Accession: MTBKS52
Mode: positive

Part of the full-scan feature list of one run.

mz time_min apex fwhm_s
486.479 15.09 1.0e1 7
186.973 15.09 5.4e1 3
606.577 15.09 5.0e1 8
582.581 15.09 4.6e1 8
480.447 15.09 3.7e1 10
577.534 15.09 3.0e1 4
575.526 15.09 3.0e1 3
549.501 15.09 2.5e1 13
494.803 15.09 2.0e1 6
101.962 15.09 1.8e1 5
102.506 15.09 1.0e1 5
314.905 15.09 8.3e0 4
540.535 15.10 4.4e1 11
138.973 15.10 4.3e1 8
650.640 15.10 3.9e1 5
551.527 15.10 2.8e1 4
559.371 15.10 2.4e1 6
840.455 15.10 1.1e1 3
243.878 15.11 6.6e1 6
165.987 15.11 3.8e1 7
512.504 15.11 3.7e1 20
578.557 15.12 5.5e1 8
453.780 15.12 3.0e1 12
504.448 15.12 2.6e1 3
603.552 15.12 1.8e1 6
183.963 15.12 1.5e1 10
604.570 15.13 4.9e1 17
646.613 15.13 4.5e1 5
618.584 15.13 4.5e1 7
632.602 15.13 4.3e1 15
498.499 15.13 4.2e1 13
537.512 15.13 3.7e1 11
602.560 15.13 3.4e1 15
499.509 15.13 1.6e1 5
643.586 15.13 1.5e1 2
508.482 15.14 6.1e1 10
535.484 15.14 3.0e1 6
487.351 15.14 1.4e1 5
704.701 15.14 1.4e1 5
471.474 15.14 1.3e1 5
